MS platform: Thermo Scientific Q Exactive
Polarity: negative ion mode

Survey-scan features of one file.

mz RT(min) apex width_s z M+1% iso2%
156.998 3.46 9.9e4 78 - - -
194.906 3.47 1.2e5 41 - - -
126.056 3.48 1.8e5 179 - - -
79.957 3.51 3.2e5 14 - - -
150.039 3.53 8.9e4 27 - - -
230.047 3.54 8.8e4 24 - - -
142.925 3.54 4.5e4 63 - - -
120.987 3.54 3.8e4 23 - - -
430.390 3.55 8.0e4 66 - - -
295.040 3.55 3.6e4 22 - - -
159.939 3.57 1.3e5 65 - - -
117.929 3.57 6.7e4 52 - - -
105.046 3.57 3.9e4 54 - - -
164.058 3.58 9.4e4 18 - - -
158.941 3.58 3.3e4 19 - - -
130.135 3.59 3.5e5 5 - - -
141.071 3.59 1.6e5 8 - - -
83.049 3.59 5.7e4 18 - - -
78.919 3.59 3.5e4 71 - - -
123.963 3.60 1.5e5 13 - - -
161.936 3.60 5.7e4 63 - - -
130.039 3.61 3.1e5 3 - - -
79.957 3.62 3.6e5 5 - - -
130.135 3.64 2.8e5 4 - - -
158.939 3.64 2.2e5 73 - - -
164.984 3.64 6.0e4 94 - - -
165.034 3.65 3.1e5 33 - - -
171.139 3.65 1.9e5 113 - - -
211.134 3.66 5.2e4 82 - - -
181.009 3.67 3.5e4 37 - - -
252.073 3.67 3.4e4 30 - - -
130.134 3.72 1.8e5 7 - - -
164.000 3.74 4.2e4 74 - - -
83.001 3.75 6.2e4 17 - - -
124.051 3.77 3.4e5 7 - - -
273.000 3.80 8.3e4 29 - - -
105.961 3.80 5.7e4 173 - - -
310.996 3.80 5.4e4 29 - - -
108.029 3.80 3.6e4 23 - - -
176.093 3.81 3.1e5 29 1 8 -
140.963 3.81 1.8e5 17 - - -
142.998 3.82 5.3e4 26 - - -
337.044 3.82 4.4e4 8 - - -
251.018 3.83 7.7e4 10 - - -
187.003 3.83 3.5e4 19 - - -
419.957 3.84 5.5e4 11 - - -
105.019 3.84 3.6e4 15 - - -
401.946 3.84 3.4e4 9 - - -
106.981 3.85 1.6e5 14 - - -
81.953 3.85 1.2e5 12 - - -
80.965 3.85 4.8e4 11 - - -
564.997 3.85 3.9e4 20 - - -
150.023 3.86 2.0e5 11 - - -
418.001 3.86 9.8e4 20 - - -
521.033 3.86 7.8e4 10 - - -
185.155 3.86 6.7e4 91 - - -
341.979 3.86 4.5e4 12 - - -
144.111 3.86 4.3e4 62 - - -
141.070 3.87 1.7e5 12 - - -
499.051 3.87 6.7e4 9 - - -
164.035 3.88 2.5e5 44 - - -
125.004 3.88 1.8e5 14 - - -
137.987 3.88 5.5e4 14 - - -
208.025 3.88 4.4e4 41 - - -
251.071 3.89 2.3e5 53 - - -
129.092 3.89 1.2e5 88 - - -
163.040 3.89 7.0e4 37 - - -
103.004 3.90 2.2e5 59 - - -
124.991 3.90 1.7e5 14 - - -
127.007 3.90 4.9e4 15 - - -
188.056 3.91 2.0e5 31 - - -
141.071 3.91 1.9e5 5 - - -
102.056 3.91 5.3e4 101 - - -
543.015 3.91 5.1e4 14 - - -
168.013 3.91 3.8e4 35 - - -
130.040 3.92 9.8e4 13 - - -
136.017 3.92 6.7e4 182 - - -
211.000 3.93 1.2e5 36 - - -
122.025 3.93 7.2e4 97 - - -
168.992 3.93 3.2e4 14 - - -
123.963 3.94 3.2e5 5 - - -
180.030 3.94 9.5e4 44 - - -
119.050 3.94 6.6e4 41 - - -
120.980 3.94 5.5e4 14 - - -
272.007 3.94 3.8e4 29 - - -
138.020 3.95 2.6e5 180 - - -
182.922 3.95 4.9e4 17 - - -
130.039 3.96 6.7e4 4 - - -
167.010 3.97 3.0e5 39 - - -
353.007 3.97 3.3e4 38 - - -
183.005 3.98 2.5e5 43 - - -
262.070 4.00 5.7e4 41 - - -
83.001 4.00 5.5e4 25 - - -
327.063 4.00 4.4e4 30 - - -
182.921 4.01 5.3e4 4 - - -
141.070 4.04 2.0e5 3 - - -
148.906 4.07 9.4e4 53 - - -
250.145 4.07 3.4e4 82 - - -
140.963 4.08 2.2e5 2 - - -
120.035 4.08 4.8e4 149 - - -
116.032 4.15 7.7e4 12 - - -
83.001 4.15 4.5e4 11 - - -
120.987 4.15 3.3e4 4 - - -
182.922 4.16 9.0e4 10 - - -
130.040 4.18 4.9e4 13 - - -
130.135 4.20 4.4e4 11 - - -
148.906 4.21 1.1e5 8 - - -
140.964 4.22 2.4e5 9 - - -
124.905 4.22 3.1e4 28 - - -
182.921 4.26 1.3e5 7 - - -
246.003 4.26 3.6e4 48 - - -
148.906 4.27 1.2e5 2 - - -
210.016 4.27 5.6e4 20 - - -
103.025 4.29 5.2e4 44 - - -
226.012 4.30 5.4e4 25 - - -
140.963 4.31 2.6e5 7 - - -
182.921 4.31 1.2e5 7 - - -
166.014 4.32 1.8e5 43 - - -
141.071 4.32 1.5e5 2 - - -
124.052 4.32 1.2e5 3 - - -
222.016 4.33 1.7e5 41 - - -
164.042 4.34 6.6e4 54 - - -
120.979 4.34 5.1e4 8 - - -
253.031 4.35 1.1e5 30 - - -
148.906 4.36 2.0e5 12 - - -
181.966 4.36 6.1e4 44 - - -
83.050 4.36 3.3e4 5 - - -
120.979 4.37 6.1e4 5 - - -
135.045 4.38 1.4e5 181 - - -
146.025 4.38 6.4e4 97 - - -
118.030 4.38 3.7e4 146 - - -
260.122 4.38 3.5e4 42 - - -
165.030 4.39 8.0e4 12 - - -
139.051 4.39 4.1e4 15 - - -
222.096 4.39 4.0e4 13 - - -
329.161 4.39 3.7e4 17 - - -
102.020 4.40 1.7e5 11 - - -
201.071 4.40 5.1e4 19 - - -
247.119 4.40 4.5e4 23 - - -
215.051 4.41 1.0e5 11 - - -
331.176 4.41 6.6e4 14 - - -
98.949 4.41 4.5e4 51 - - -
236.096 4.41 4.4e4 15 - - -
173.009 4.41 4.4e4 18 - - -
393.213 4.41 4.3e4 11 - - -
196.025 4.41 4.2e4 20 - - -
437.239 4.41 3.6e4 12 - - -
477.270 4.41 3.4e4 5 - - -
280.957 4.41 3.4e4 10 - - -
259.119 4.42 3.0e5 22 - - -
114.056 4.42 2.7e5 22 - - -
190.036 4.42 2.3e5 10 - - -
185.082 4.42 2.2e5 184 - - -
97.066 4.42 2.0e5 18 - - -
121.031 4.42 1.5e5 135 - - -
203.092 4.42 1.2e5 17 - - -
217.108 4.42 1.2e5 14 - - -
241.108 4.42 1.0e5 11 - - -
95.025 4.42 1.0e5 181 - - -
219.087 4.42 8.3e4 12 - - -
301.166 4.42 7.8e4 14 - - -
147.066 4.42 7.2e4 15 - - -
83.049 4.42 6.9e4 14 - - -
375.202 4.42 6.9e4 9 - - -
198.954 4.42 6.9e4 18 - - -
275.114 4.42 6.8e4 11 - - -
139.015 4.42 5.9e4 24 - - -
421.244 4.42 5.8e4 6 - - -
212.060 4.42 5.7e4 11 - - -
196.011 4.42 5.5e4 11 - - -
357.192 4.42 5.4e4 8 - - -
87.020 4.42 4.5e4 11 - - -
120.018 4.42 4.3e4 13 - - -
230.103 4.42 4.2e4 12 - - -
352.213 4.42 4.1e4 10 - - -
283.155 4.42 4.1e4 12 - - -
121.072 4.42 4.0e4 88 - - -
127.007 4.42 4.0e4 13 - - -
153.982 4.42 3.8e4 15 - - -
151.076 4.42 3.8e4 15 - - -
153.067 4.42 3.8e4 11 - - -
351.166 4.42 3.8e4 10 - - -
80.965 4.42 3.7e4 15 - - -
223.028 4.42 3.6e4 24 - - -
227.129 4.42 3.5e4 18 - - -
345.155 4.42 3.4e4 18 - - -
269.139 4.42 3.3e4 14 - - -
208.985 4.43 3.8e5 47 - - -
198.075 4.43 2.4e5 28 - - -
126.012 4.43 2.4e5 11 1 15 -
177.077 4.43 2.0e5 22 - - -
151.040 4.43 1.9e5 186 - - -
277.129 4.43 1.9e5 15 - - -
124.984 4.43 1.7e5 18 - - -
127.040 4.43 1.6e5 83 - - -
265.075 4.43 1.5e5 12 - - -
459.327 4.43 1.3e5 11 1 32 -
305.161 4.43 1.1e5 9 - - -
291.145 4.43 1.0e5 40 - - -
273.134 4.43 1.0e5 20 - - -
243.124 4.43 1.0e5 48 - - -
187.003 4.43 8.7e4 10 - - -
81.953 4.43 8.7e4 12 - - -
275.150 4.43 8.4e4 11 - - -
299.150 4.43 8.3e4 9 - - -
289.129 4.43 8.2e4 18 - - -
150.921 4.43 8.0e4 8 - - -
105.955 4.43 7.5e4 24 - - -
361.187 4.43 7.1e4 9 - - -
335.171 4.43 7.1e4 14 - - -
137.061 4.43 6.6e4 11 - - -
163.024 4.43 6.4e4 9 - - -
133.992 4.43 5.9e4 12 - - -
167.071 4.43 5.8e4 40 - - -
149.024 4.43 5.5e4 144 - - -
321.155 4.43 5.2e4 11 - - -
307.140 4.43 5.0e4 24 - - -
257.139 4.43 5.0e4 12 - - -
426.198 4.43 4.7e4 15 - - -
281.098 4.43 4.5e4 8 - - -
319.176 4.43 4.4e4 8 - - -
387.202 4.43 4.3e4 8 - - -
345.192 4.43 4.2e4 9 - - -
403.234 4.43 4.2e4 9 - - -
287.150 4.43 4.0e4 17 - - -
359.171 4.43 3.9e4 9 - - -
301.129 4.43 3.8e4 7 - - -
319.140 4.43 3.8e4 6 - - -
225.113 4.43 3.8e4 12 - - -
303.181 4.43 3.6e4 6 - - -
199.009 4.43 3.6e4 23 - - -
109.030 4.43 3.5e4 18 - - -
130.015 4.43 3.4e4 9 - - -
138.988 4.44 3.0e5 43 - - -
155.071 4.44 2.8e5 14 1 10 -
317.160 4.44 1.2e5 10 - - -
281.108 4.44 1.2e5 14 - - -
363.202 4.44 9.7e4 9 - - -
333.155 4.44 9.4e4 11 - - -
347.171 4.44 7.0e4 12 - - -
303.145 4.44 6.9e4 9 - - -
95.050 4.44 6.7e4 8 - - -
379.197 4.44 6.4e4 8 - - -
180.033 4.44 6.3e4 11 - - -
391.197 4.44 6.1e4 11 - - -
315.145 4.44 5.9e4 12 - - -
261.134 4.44 5.6e4 12 - - -
108.046 4.44 5.4e4 122 - - -
137.987 4.44 5.4e4 11 - - -
419.229 4.44 5.3e4 9 - - -
373.187 4.44 5.1e4 9 - - -
257.103 4.44 4.9e4 12 - - -
219.124 4.44 4.8e4 14 - - -
153.056 4.44 4.5e4 30 - - -
125.014 4.44 4.4e4 11 - - -
85.004 4.44 4.2e4 27 - - -
153.031 4.44 4.2e4 41 - - -
368.156 4.44 4.2e4 15 - - -
152.919 4.44 4.1e4 6 - - -
433.244 4.44 4.1e4 11 - - -
108.022 4.44 4.0e4 20 - - -
168.030 4.44 4.0e4 12 - - -
140.987 4.44 4.0e4 15 - - -
185.093 4.44 3.8e4 12 - - -
161.884 4.44 3.6e4 14 - - -
519.347 4.44 3.4e4 6 - - -
417.213 4.44 3.3e4 5 - - -
289.166 4.44 3.3e4 8 - - -
113.061 4.45 2.7e5 11 - - -
137.991 4.45 7.0e4 51 - - -
139.076 4.45 5.8e4 12 - - -
83.050 4.45 5.0e4 4 - - -
195.077 4.45 4.5e4 20 - - -
405.213 4.45 4.4e4 10 - - -
120.987 4.45 4.3e4 67 - - -
224.166 4.45 3.8e4 12 - - -
331.140 4.45 3.7e4 6 - - -
186.077 4.45 3.4e4 73 - - -
359.208 4.45 3.4e4 7 - - -
377.218 4.45 3.4e4 6 - - -
321.192 4.45 3.3e4 9 - - -
137.072 4.45 3.3e4 113 - - -
159.887 4.46 1.7e5 14 - - -
231.087 4.46 1.3e5 79 - - -
123.057 4.46 1.2e5 101 - - -
191.020 4.46 1.2e5 20 - - -
184.098 4.46 8.7e4 88 - - -
125.097 4.46 5.3e4 24 - - -
349.187 4.46 5.1e4 16 - - -
142.998 4.46 4.9e4 35 - - -
177.092 4.46 4.3e4 131 - - -
195.103 4.46 4.2e4 10 - - -
196.054 4.46 4.1e4 29 - - -
170.082 4.46 4.0e4 23 - - -
343.176 4.46 3.9e4 11 - - -
231.124 4.46 3.8e4 20 - - -
213.113 4.46 3.6e4 12 - - -
245.139 4.46 3.6e4 15 - - -
204.970 4.46 3.5e4 29 - - -
442.193 4.46 3.2e4 18 - - -
109.041 4.47 1.2e5 180 - - -
111.045 4.47 9.3e4 20 - - -
161.885 4.47 6.7e4 11 - - -
229.108 4.47 5.5e4 15 - - -
155.083 4.47 4.7e4 25 - - -
271.119 4.47 4.2e4 26 - - -
165.067 4.47 3.6e4 21 - - -
141.071 4.48 2.6e5 6 - - -
116.112 4.48 2.4e5 8 - - -
140.964 4.48 2.2e5 7 - - -
135.971 4.48 1.9e5 35 - - -
156.067 4.48 3.6e4 29 - - -
84.022 4.48 3.4e4 20 - - -
124.052 4.49 3.7e5 6 - - -
139.040 4.49 3.1e4 32 - - -
118.968 4.50 3.6e4 23 - - -
118.005 4.50 3.3e4 39 - - -
165.038 4.51 1.5e5 71 - - -
148.906 4.51 1.8e5 9 - - -
83.001 4.51 4.1e4 7 - - -
120.987 4.51 3.4e4 7 - - -
269.964 4.51 3.1e4 18 - - -
120.980 4.52 5.0e4 14 - - -
176.984 4.52 3.4e4 41 - - -
74.024 4.53 6.0e4 23 - - -
83.050 4.55 4.0e4 11 - - -
114.936 4.56 1.7e5 2 - - -
311.975 4.58 4.0e4 44 - - -
140.963 4.59 2.9e5 8 - - -
114.936 4.60 1.9e5 4 - - -
525.665 4.60 5.8e4 14 2 55 -
203.930 4.60 3.7e4 36 - - -
353.007 4.61 3.8e4 16 - - -
310.996 4.61 3.2e4 16 - - -
288.013 4.62 6.4e4 39 - - -
302.155 4.63 3.8e4 13 - - -
514.672 4.63 3.5e4 11 - - -
254.982 4.66 2.4e5 33 - - -
179.919 4.66 5.3e4 54 - - -
128.045 4.69 3.1e4 21 - - -
141.070 4.71 3.0e5 16 - - -
222.135 4.71 1.5e5 7 - - -
159.939 4.71 7.3e4 59 - - -
310.091 4.72 2.0e5 13 - - -
184.919 4.73 8.1e4 64 - - -
140.963 4.74 2.9e5 3 - - -
160.935 4.74 2.2e5 58 - - -
148.906 4.75 1.3e5 5 - - -
238.095 4.75 5.6e4 30 - - -
524.656 4.76 3.3e4 17 - - -
116.112 4.77 6.2e4 9 - - -
158.910 4.77 3.3e4 11 - - -
184.996 4.79 4.1e4 7 - - -
146.046 4.80 7.7e4 23 - - -
513.665 4.83 4.3e4 20 2 38 -
182.921 4.84 2.3e5 38 - - -
246.056 4.84 4.7e4 35 - - -
116.032 4.84 4.4e4 16 - - -
274.068 4.84 3.4e4 35 - - -
91.031 4.84 3.2e4 11 - - -
114.936 4.87 1.7e5 8 - - -
204.970 4.89 3.8e4 7 - - -
105.019 4.89 3.2e4 6 - - -
83.050 4.94 3.3e4 6 - - -
261.067 4.97 4.3e4 38 - - -
114.936 4.98 1.7e5 4 - - -
105.019 4.98 4.0e4 4 - - -
293.176 5.03 1.5e5 162 1 21 -
83.001 5.03 3.8e4 7 - - -
120.987 5.03 3.1e4 7 - - -
213.015 5.07 6.4e4 39 - - -
114.936 5.09 2.2e5 7 - - -
148.906 5.09 1.3e5 15 - - -
173.956 5.09 1.1e5 66 - - -
91.031 5.09 4.1e4 16 - - -
171.958 5.10 2.5e5 82 - - -
159.869 5.10 7.6e4 63 - - -
215.838 5.10 4.0e4 11 - - -
157.872 5.11 1.9e5 64 - - -
182.921 5.11 1.5e5 4 - - -
212.068 5.11 3.5e4 33 - - -
213.150 5.12 7.3e4 22 - - -
327.100 5.13 1.4e5 30 - - -
475.133 5.13 6.6e4 23 - - -
352.045 5.13 4.1e4 30 - - -
365.181 5.13 3.7e4 11 - - -
315.181 5.13 3.6e4 29 - - -
242.176 5.14 2.0e5 9 1 17 -
89.043 5.14 1.8e5 32 - - -
246.101 5.14 4.9e4 29 - - -
285.001 5.14 4.4e4 27 - - -
187.072 5.14 4.3e4 7 - - -
337.044 5.14 3.4e4 11 - - -
136.052 5.15 3.2e5 33 - - -
90.019 5.15 2.8e5 35 - - -
211.073 5.15 2.0e5 32 - - -
84.028 5.15 1.6e5 39 - - -
143.023 5.15 1.4e5 33 - - -
157.871 5.15 1.0e5 69 - - -
75.000 5.15 8.6e4 26 - - -
